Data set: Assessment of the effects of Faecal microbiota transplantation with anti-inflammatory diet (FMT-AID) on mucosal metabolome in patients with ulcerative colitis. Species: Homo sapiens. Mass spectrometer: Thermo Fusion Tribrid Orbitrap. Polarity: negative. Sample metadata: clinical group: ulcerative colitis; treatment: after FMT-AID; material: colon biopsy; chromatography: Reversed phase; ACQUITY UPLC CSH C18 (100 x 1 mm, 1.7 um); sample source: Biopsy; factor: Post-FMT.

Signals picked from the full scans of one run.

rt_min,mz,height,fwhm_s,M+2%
3.92,365.041,8.1e4,11,-
3.92,451.121,8.0e4,16,-
3.92,326.057,7.8e4,9,-
3.92,385.010,5.8e4,11,-
3.92,325.032,4.8e4,12,-
3.92,313.079,4.2e4,11,-
3.92,91.013,3.9e4,39,-
3.92,625.124,3.9e4,9,-
3.92,366.999,3.6e4,9,-
3.92,173.538,3.5e4,11,-
3.92,461.979,3.5e4,12,-
3.92,357.105,3.4e4,11,-
3.92,619.107,2.7e4,7,-
3.92,479.984,2.6e4,12,-
3.92,352.051,2.2e4,12,-
3.92,571.131,1.9e4,9,-
3.92,66.768,1.9e4,12,-
3.92,343.090,1.8e4,9,-
3.92,406.991,1.8e4,12,-
3.92,615.121,1.4e4,12,-
3.92,336.058,1.3e4,11,-
3.92,327.029,1.3e4,12,-
3.92,387.032,1.2e4,11,-
3.92,400.020,1.1e4,9,-
3.92,357.043,1.0e4,9,-
3.92,66.769,9.7e3,9,-
3.92,88.012,9.5e3,320,-
3.92,379.087,8.5e3,9,-
3.92,393.020,8.2e3,7,-
3.92,254.982,5.7e3,16,-
3.95,399.116,9.1e4,9,-
3.95,313.040,5.7e4,9,-
3.95,267.082,5.5e4,12,-
3.95,365.051,5.4e4,12,-
3.95,267.024,4.7e4,11,-
3.95,572.147,4.4e4,9,-
3.95,596.171,4.2e4,7,-
3.95,465.019,4.0e4,14,-
3.95,318.061,3.5e4,12,-
3.95,345.080,3.3e4,11,-
3.95,267.085,2.9e4,11,-
3.95,630.132,2.9e4,11,-
3.95,421.098,2.4e4,9,-
3.95,387.023,2.4e4,12,-
3.95,427.007,2.2e4,9,-
3.95,283.082,2.1e4,11,-
3.95,380.052,2.1e4,11,-
3.95,415.004,2.0e4,12,-
3.95,649.068,1.4e4,12,-
3.95,380.060,1.2e4,35,-
3.95,480.030,1.0e4,9,-
3.95,302.136,1.0e4,12,-
3.95,313.541,9.7e3,9,-
3.95,272.967,8.3e3,34,-
3.98,235.082,6.9e4,12,-
3.98,199.022,6.2e4,9,-
3.98,87.045,4.9e4,11,-
3.98,548.104,4.2e4,9,-
3.98,267.081,4.1e4,14,-
3.98,412.043,2.3e4,14,-
3.98,418.059,2.0e4,14,-
3.98,275.957,1.8e4,11,-
3.98,533.007,1.3e4,16,-
3.98,153.019,1.2e4,94,-
3.98,282.975,1.2e4,9,-
4.01,160.007,2.6e4,23,-
4.01,214.987,2.4e4,12,-
4.01,547.120,2.2e4,9,-
4.01,221.004,2.0e4,14,-
4.01,321.050,1.6e4,32,-
4.01,268.131,8.3e3,27,-
4.01,172.061,7.3e3,92,-
4.01,159.103,7.2e3,41,-
4.04,163.061,1.0e4,11,-
4.04,90.908,6.0e3,41,-
4.07,90.994,4.7e4,41,-
4.07,258.916,1.1e4,19,-
4.07,456.555,8.2e3,21,-
4.07,496.241,6.9e3,9,-
4.07,294.110,6.6e3,11,-
4.07,240.871,6.6e3,21,-
4.09,207.078,1.0e5,9,-
4.09,190.051,5.4e4,11,-
4.09,197.058,4.7e4,59,-
4.09,218.049,3.1e4,11,-
4.09,373.100,2.6e4,7,-
4.09,411.189,2.1e4,16,-
4.09,343.053,1.7e4,7,-
4.09,337.036,1.5e4,9,-
4.09,237.930,1.0e4,275,-
4.09,238.997,9.5e3,80,-
4.09,208.935,9.0e3,16,-
4.09,221.082,8.5e3,128,-
4.09,187.072,7.7e3,35,-
4.09,549.088,7.6e3,20,-
4.09,148.939,7.6e3,16,-
4.09,132.868,5.6e3,12,-
4.12,159.939,8.9e4,258,-
4.12,275.065,7.2e4,9,-
4.12,114.934,6.8e4,542,-
4.12,196.986,2.0e4,37,-
4.12,89.015,1.8e4,18,-
4.12,434.072,1.3e4,39,-
4.12,351.132,1.2e4,25,-
4.12,137.035,1.2e4,34,-
4.12,328.904,8.1e3,18,-
4.12,536.823,8.0e3,16,-
4.12,112.972,7.8e3,21,-
4.12,268.868,7.1e3,12,-
4.12,410.032,6.6e3,7,-
4.15,303.084,5.7e4,9,-
4.15,251.079,5.4e4,9,-
4.15,315.084,4.7e4,11,-
4.15,91.014,4.3e4,20,-
4.15,90.994,4.3e4,20,-
4.15,161.936,4.0e4,258,-
4.15,257.078,4.0e4,11,-
4.15,369.131,3.3e4,11,-
4.15,146.923,2.9e4,12,-
4.15,293.055,1.5e4,9,-
4.15,320.074,1.5e4,12,-
4.15,229.874,1.5e4,101,-
4.15,98.025,1.5e4,371,-
4.15,332.074,1.4e4,7,-
4.15,142.925,1.3e4,185,-
4.15,185.057,1.3e4,11,-
4.15,162.933,1.2e4,30,-
4.15,475.132,1.1e4,7,-
4.15,369.861,1.0e4,14,-
4.15,116.931,1.0e4,52,-
4.15,403.879,7.6e3,14,-
4.15,187.942,6.4e3,12,-
4.15,155.071,6.2e3,18,-
4.18,231.045,6.6e4,11,-
4.18,344.040,2.4e4,45,-
4.18,255.045,2.4e4,7,-
4.18,89.034,1.6e4,71,-
4.18,289.886,1.2e4,98,-
4.18,375.878,1.2e4,18,-
4.18,175.061,1.2e4,21,-
4.18,465.174,1.1e4,14,-
4.18,384.936,9.7e3,14,-
4.18,262.912,8.1e3,16,-
4.18,252.904,7.8e3,18,-
4.18,113.061,7.8e3,61,-
4.18,248.919,7.4e3,14,-
4.18,385.874,7.3e3,11,-
4.18,207.068,7.1e3,20,-
4.18,127.004,7.0e3,94,-
4.18,415.028,6.6e3,12,-
4.18,286.908,6.2e3,12,-
4.18,204.957,6.1e3,20,-
4.21,123.009,3.9e4,410,-
4.21,378.919,3.6e4,20,-
4.21,616.091,2.1e4,16,-
4.21,331.163,1.9e4,20,-
4.21,440.889,1.3e4,18,-
4.21,328.045,1.1e4,16,-
4.21,325.862,1.0e4,19,-
4.21,176.952,9.2e3,18,-
4.21,116.942,8.6e3,148,-
4.21,280.938,8.4e3,18,-
4.21,437.849,8.3e3,12,-
4.21,90.773,8.0e3,11,-
4.21,349.044,7.6e3,11,-
4.24,335.891,5.2e4,101,-
4.24,460.108,3.0e4,29,-
4.24,371.901,2.8e4,19,-
4.24,372.902,1.9e4,20,-
4.24,174.002,1.4e4,18,-
4.24,211.047,1.4e4,16,-
4.24,446.906,1.3e4,16,-
4.24,400.111,1.1e4,23,-
4.24,197.032,1.0e4,25,-
4.24,322.887,8.7e3,16,-
4.24,359.871,8.1e3,16,-
4.24,195.989,7.5e3,11,-
4.24,404.015,7.1e3,12,-
4.27,486.221,5.0e4,16,-
4.27,299.054,2.4e4,48,-
4.27,433.123,2.3e4,9,-
4.27,205.035,1.5e4,76,-
4.27,340.152,1.2e4,14,-
4.27,118.051,8.3e3,11,-
4.27,399.200,8.1e3,11,-
4.27,422.942,8.1e3,84,-
4.27,508.203,7.9e3,12,-
4.27,188.888,6.5e3,16,-
4.30,279.099,1.8e4,7,-
4.30,161.894,7.6e3,34,-
4.30,238.932,6.8e3,14,-
4.33,261.055,3.4e4,7,-
4.33,158.941,1.9e4,140,-
4.33,197.068,1.6e4,14,-
4.33,89.015,1.5e4,18,-
4.33,115.021,1.4e4,50,-
4.33,472.970,1.3e4,13,-
4.33,89.034,1.2e4,9,-
4.33,199.098,9.1e3,23,-
4.33,649.082,8.6e3,18,-
4.33,437.010,8.3e3,11,-
4.36,245.114,8.4e4,9,-
4.36,351.056,6.1e4,11,-
4.36,312.003,4.0e4,13,-
4.36,310.002,2.9e4,11,-
4.36,422.987,2.5e4,13,-
4.36,354.106,2.3e4,29,-
4.36,360.072,1.9e4,20,-
4.36,161.082,1.6e4,13,-
4.36,633.087,1.5e4,37,-
4.36,313.998,1.5e4,11,-
4.36,246.994,1.5e4,9,-
4.36,318.010,1.4e4,9,-
4.36,497.992,1.3e4,13,-
4.36,351.005,1.2e4,9,-
4.36,226.928,1.2e4,133,-
4.36,353.021,1.2e4,7,-
4.36,147.045,1.1e4,13,-
4.36,436.022,1.1e4,7,-
4.36,85.029,8.4e3,43,-
4.36,187.061,8.0e3,14,-
4.39,362.017,7.9e4,11,-
4.39,355.000,7.6e4,13,-
4.39,300.047,6.9e4,11,-
4.39,428.068,6.0e4,9,-
4.39,138.987,3.3e4,27,-
4.39,430.005,3.0e4,13,-
4.39,238.913,2.6e4,27,-
4.39,542.061,2.5e4,9,-
4.39,431.076,2.4e4,9,-
4.39,337.044,2.4e4,52,-
4.39,249.049,2.3e4,9,-
4.39,404.982,2.3e4,13,-
4.39,368.034,2.2e4,11,-
4.39,263.997,1.8e4,7,-
4.39,376.982,1.7e4,13,-
4.39,265.004,1.7e4,9,-
4.39,278.052,1.5e4,9,-
4.39,445.120,1.4e4,7,-
4.39,426.069,1.3e4,13,-
4.39,162.934,1.3e4,34,-
4.39,159.030,1.0e4,259,-
4.39,184.993,1.0e4,69,-
4.39,284.066,9.7e3,7,-
4.39,574.131,7.6e3,9,-
4.39,490.975,7.5e3,7,-
4.39,173.046,7.5e3,21,-
4.42,118.927,4.1e4,503,-
4.42,300.182,3.9e4,9,-
4.42,399.151,2.3e4,9,-
4.42,609.108,2.3e4,9,-
4.42,655.114,2.0e4,7,-
4.42,358.977,1.8e4,9,-
4.42,435.126,1.7e4,7,-
4.42,213.125,1.3e4,20,-
4.42,270.146,1.1e4,13,-
4.42,460.242,1.0e4,7,-
4.42,379.990,8.9e3,9,-
4.42,103.920,7.9e3,16,-
4.42,187.889,7.3e3,30,-
4.45,296.100,7.3e4,13,-
4.45,192.034,3.2e4,13,-
4.45,112.040,3.0e4,29,-
4.45,497.102,2.7e4,16,-
4.45,639.119,2.6e4,9,-
4.45,445.580,2.5e4,9,-
4.45,90.995,2.2e4,11,-
4.45,196.985,2.0e4,41,-
4.45,342.106,2.0e4,9,-
4.45,244.130,1.8e4,14,-
4.45,359.096,1.7e4,7,-
4.45,217.119,1.6e4,20,-
4.45,368.169,1.6e4,7,-
4.45,114.056,8.8e3,82,-
4.45,232.945,8.6e3,171,-
4.45,428.959,8.5e3,46,-
4.48,422.026,6.6e4,7,-
4.48,253.083,4.9e4,11,-
4.48,395.007,3.0e4,7,-
4.48,418.014,2.4e4,7,-
4.48,158.046,1.5e4,259,-
4.48,141.019,1.2e4,305,-
4.48,112.988,9.6e3,30,-
4.48,274.996,9.4e3,18,-
4.48,76.012,6.1e3,11,-
4.48,420.251,6.0e3,25,-
4.51,366.131,2.4e4,7,-
4.51,470.226,2.2e4,9,-
4.51,327.095,1.4e4,9,-
4.51,143.071,1.3e4,249,-
4.51,208.934,9.4e3,12,-
4.51,338.100,9.1e3,7,-
4.51,248.919,7.5e3,36,-
4.54,298.070,9.3e4,73,-
4.54,165.042,6.9e4,11,-
4.54,476.093,1.4e4,34,-
4.54,258.006,1.4e4,25,-
4.54,302.118,1.0e4,9,-
4.54,320.052,9.2e3,48,-
4.54,443.866,7.5e3,9,-
4.54,324.529,6.8e3,16,-
4.57,294.085,3.3e4,7,-
4.57,673.080,3.0e4,39,-
4.57,241.083,2.8e4,9,-
4.57,304.079,2.3e4,9,-
4.57,277.060,2.2e4,9,-
4.57,462.221,1.2e4,7,-
4.57,238.997,8.9e3,130,-
4.57,283.913,7.6e3,53,-
4.57,414.273,7.4e3,7,-
4.57,240.903,6.4e3,18,-
4.57,224.002,5.8e3,18,-
4.60,239.903,1.1e5,197,-
4.60,214.049,4.6e4,179,-
4.60,303.914,4.1e4,162,-
4.60,146.923,3.5e4,20,-
4.60,353.896,2.4e4,174,-
4.60,219.087,1.6e4,21,-
4.60,301.152,1.6e4,9,-
4.60,261.052,1.3e4,14,-
4.60,587.030,8.0e3,7,-
4.60,336.891,7.9e3,50,-
4.60,277.877,7.6e3,12,-
4.63,164.035,5.1e4,11,-
4.63,244.029,1.9e4,16,-
4.63,309.113,1.9e4,59,-
4.63,154.975,1.8e4,20,-
4.63,262.039,1.6e4,11,-
4.63,326.125,1.5e4,11,-
4.63,477.566,1.3e4,75,-
4.63,150.981,8.4e3,73,-
4.63,311.089,7.6e3,20,-
4.63,203.087,5.9e3,12,-
4.63,309.857,5.9e3,12,-
4.66,299.063,4.4e4,9,-
4.66,91.013,4.1e4,12,-
4.66,595.142,2.6e4,9,-
4.66,611.137,1.5e4,18,-
4.66,187.942,7.1e3,60,-
4.66,590.126,6.5e3,18,-
4.66,137.036,6.4e3,18,-
4.69,379.995,4.1e4,14,-
4.69,279.062,2.8e4,25,-
4.69,433.018,2.0e4,12,-
4.69,381.004,1.9e4,12,-
4.69,297.073,1.8e4,45,-
4.69,201.124,1.8e4,14,-
4.69,379.045,1.7e4,9,-
4.69,423.002,1.5e4,53,-
4.69,314.172,1.3e4,9,-
4.69,447.982,1.0e4,11,-
4.69,282.075,1.0e4,7,-
4.69,421.884,9.5e3,185,-
4.69,166.015,6.4e3,14,-
4.72,158.082,9.6e4,11,-
4.72,187.109,6.9e4,12,-
4.72,225.088,5.4e4,9,-
4.72,371.047,4.6e4,14,-
4.72,365.030,4.3e4,14,-
4.72,439.035,1.4e4,11,-
4.72,255.096,9.5e3,7,-
4.72,429.978,9.1e3,7,-
4.72,281.069,8.8e3,7,-
4.72,91.099,6.0e3,34,-
4.75,309.109,8.6e4,7,-
4.75,267.074,4.2e4,11,-
4.75,154.975,1.9e4,21,-
4.75,284.089,1.5e4,7,-
4.75,114.020,1.3e4,394,-
4.75,186.077,1.2e4,364,-
4.75,101.941,1.2e4,263,-
4.75,145.062,9.4e3,50,-
4.75,212.998,8.1e3,53,-
4.75,161.082,7.1e3,16,-
4.75,337.889,6.5e3,30,-
4.75,327.859,6.3e3,18,-
4.75,356.831,6.2e3,18,-
4.75,391.016,5.9e3,21,-
4.78,572.115,5.9e4,23,-
4.78,90.994,4.1e4,32,-
4.78,278.107,1.8e4,9,-
4.78,102.020,1.7e4,360,-
4.78,410.047,1.4e4,156,-
4.78,588.075,1.2e4,190,-
4.78,208.933,9.9e3,20,-
4.81,221.093,3.6e4,9,-
4.81,156.067,1.9e4,391,-
4.81,444.247,1.4e4,9,-
4.81,449.588,1.2e4,11,-
4.81,231.135,7.2e3,12,-
4.81,306.919,7.1e3,20,-
4.81,186.904,6.8e3,27,-
4.81,231.871,6.8e3,16,-
4.81,76.012,5.2e3,14,-
4.84,146.923,3.0e4,11,-
4.84,300.182,2.4e4,7,-
4.84,227.894,8.8e3,142,-
4.84,222.950,8.5e3,20,-
4.84,90.997,8.0e3,12,-
4.84,165.019,6.8e3,46,-
